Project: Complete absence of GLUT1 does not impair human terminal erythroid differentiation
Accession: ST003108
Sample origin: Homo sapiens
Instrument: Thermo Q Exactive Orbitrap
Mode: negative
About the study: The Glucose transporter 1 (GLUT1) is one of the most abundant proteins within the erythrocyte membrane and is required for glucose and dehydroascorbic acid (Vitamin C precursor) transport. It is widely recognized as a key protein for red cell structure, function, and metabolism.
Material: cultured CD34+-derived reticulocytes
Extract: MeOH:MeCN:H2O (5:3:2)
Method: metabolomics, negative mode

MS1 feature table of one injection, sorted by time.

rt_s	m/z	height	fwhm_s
143	131.9888	1.0e4	13
143	199.0967	9.3e3	9
143	548.4235	8.9e3	4
143	158.0809	8.6e3	4
143	216.0125	8.5e3	6
143	367.2437	8.1e3	14
143	378.2755	7.8e3	7
143	215.0320	7.7e3	3
143	155.0005	7.6e3	7
144	243.0529	4.5e4	1
144	339.3264	3.8e4	6
144	225.0614	2.7e4	3
144	501.0863	2.7e4	2
144	301.2169	2.6e4	1
144	524.1112	1.2e4	1
144	397.3322	1.1e4	4
144	309.2433	9.7e3	4
144	145.0493	7.5e3	4
144	313.2171	5.0e4	1
144	841.5785	3.1e4	15
144	728.5599	2.2e4	4
144	409.2620	2.0e4	3
144	688.4928	1.9e4	22
144	861.5493	1.5e4	4
144	778.5621	1.4e4	5
144	853.5786	9.3e3	5
144	159.9411	9.2e3	4
144	131.0699	9.0e3	9
144	818.5311	8.1e3	4
144	393.3118	7.1e3	5
144	835.5326	3.2e4	12
144	773.5328	2.0e4	6
144	830.5917	1.8e4	31
144	677.4488	8.0e3	10
145	311.2590	9.1e3	4
145	379.2141	1.4e4	3
145	525.3098	8.4e3	10
145	595.3716	8.2e3	5
145	413.1663	7.9e3	4
146	771.5180	5.0e4	3
146	339.2900	2.6e4	2
146	805.5793	2.4e4	19
146	543.4807	2.1e4	2
146	745.5023	2.0e4	5
146	397.2231	1.4e4	2
146	744.1395	1.3e4	15
146	715.6104	8.9e3	8
146	331.2843	8.2e3	4
146	237.1491	7.4e3	4
146	720.5375	5.5e3	2
146	187.0966	5.8e4	4
146	539.3381	4.5e4	2
146	602.3338	2.9e4	2
146	575.3141	2.5e4	2
146	199.1331	2.1e4	4
146	862.5575	1.3e4	7
146	371.0658	1.0e4	5
146	131.9888	8.7e3	4
146	227.0142	6.8e3	5
146	127.0387	6.6e3	3
146	476.3850	9.0e3	11
147	306.1346	1.9e4	2
147	537.3219	1.6e4	3
147	431.3174	1.3e4	2
147	709.4624	8.7e3	2
147	796.5131	8.0e3	2
147	199.0967	6.7e3	4
147	113.0229	6.2e3	6
148	173.0808	3.8e4	4
148	136.8974	1.7e4	10
148	814.5503	1.1e4	25
148	844.5530	8.9e3	6
148	288.0724	5.8e3	2
148	251.2013	1.7e4	6
148	798.5352	1.0e4	3
148	166.0134	7.4e3	10
148	100.9660	7.3e3	4
148	782.4966	6.7e3	3
148	221.0811	5.7e3	3
148	403.3245	7.0e4	47
148	237.0910	6.6e4	38
148	582.5100	3.2e4	9
148	275.2376	2.2e4	2
148	888.5689	2.1e4	8
148	599.5003	1.2e4	7
148	831.5942	1.1e4	23
148	581.3574	1.1e4	14
148	797.5330	1.1e4	5
148	806.5835	9.3e3	5
148	521.2191	8.1e3	6
148	689.4954	7.8e3	2
148	283.2276	7.8e3	2
148	409.2717	7.0e3	8
148	282.2516	6.7e3	3
148	99.0435	6.7e3	6
148	759.6180	6.3e3	5
149	239.2011	6.7e4	2
149	327.1813	2.6e4	2
149	596.5256	1.7e4	8
149	373.1869	1.5e4	2
149	572.4811	1.4e4	7
149	378.3035	1.0e4	19
149	122.0313	9.8e3	3
149	162.9125	8.3e3	18
149	157.0858	6.5e4	3
149	613.3330	5.4e4	2
149	640.3515	2.2e4	2
149	225.1854	2.2e4	2
149	289.0867	1.0e4	10
149	209.1539	8.3e3	4
149	754.5754	7.1e3	4
150	347.1533	5.2e4	2
150	503.2086	8.1e3	7
150	227.1648	7.5e3	3
150	250.1444	2.9e4	3
150	397.2233	1.6e4	2
150	725.9949	1.4e4	4
150	597.5291	9.4e3	3
150	255.1962	8.1e3	8
150	653.4584	7.8e3	8
150	549.3826	7.1e3	6
150	257.1028	6.2e3	4
150	477.2642	1.8e4	2
150	460.3427	1.7e4	2
151	327.2539	1.1e4	5
151	461.3473	1.1e4	4
151	571.2398	9.6e3	3
151	452.2780	8.3e3	2
151	113.0593	7.3e3	2
151	487.4188	6.7e3	5
151	385.3070	7.1e4	2
151	446.2411	3.2e4	26
151	361.2625	3.1e4	2
151	556.3039	3.0e4	3
151	819.4953	1.0e4	7
151	796.5122	6.5e3	6
152	642.5750	4.6e4	32
152	325.2859	1.9e4	2
152	719.5340	1.9e4	14
152	704.5977	1.7e4	20
152	313.2382	1.0e4	2
152	161.9343	9.4e3	22
152	464.2776	4.4e4	5
152	736.4921	2.5e4	15
152	913.5807	2.3e4	6
152	749.5716	1.3e4	28
152	866.5902	1.0e4	29
152	663.4873	9.7e3	11
152	709.9651	9.6e3	8
152	889.5732	8.2e3	4
152	763.5847	7.6e3	3
152	715.6099	6.2e3	3
153	613.5592	1.2e4	30
153	378.2758	7.1e3	8
153	706.5713	6.9e3	4
153	313.1650	6.8e3	8
153	373.2774	1.5e4	31
153	331.1223	8.2e3	2
153	737.4959	1.6e4	9
153	845.6095	1.2e4	7
153	409.1689	7.3e3	2
154	118.8981	1.2e4	4
154	427.2183	1.1e4	13
154	145.0493	8.9e3	14
154	159.0286	8.5e3	11
154	199.0061	8.3e3	18
154	170.0447	8.1e3	2
154	243.1234	7.9e3	4
154	214.8585	6.8e3	2
154	126.9035	6.8e3	3
154	111.0072	6.3e3	2
154	115.0021	6.1e3	4
154	433.2628	6.1e3	3
154	539.3253	6.0e3	9
154	705.4785	1.1e4	9
154	159.9412	8.8e3	5
154	415.2336	8.4e3	2
154	709.4627	8.4e3	8
154	113.0593	7.6e3	6
154	110.9742	6.5e3	5
155	478.2936	2.4e4	5
155	156.9896	1.2e4	12
155	797.5325	1.2e4	2
155	765.5588	1.1e4	14
155	211.1332	8.8e3	15
155	306.1344	3.5e4	2
155	247.1699	2.2e4	2
155	692.4699	8.3e3	7
155	341.2696	1.5e4	3
156	393.3011	1.4e4	2
156	197.0134	9.4e3	24
156	345.2828	7.5e3	13
156	729.5632	6.9e3	3
156	190.0136	6.0e3	5
156	99.9241	5.1e4	22
156	461.1156	2.1e4	25
156	369.3005	8.1e3	4
156	118.0283	6.9e3	2
157	183.0441	3.1e4	31
157	419.3004	1.3e4	7
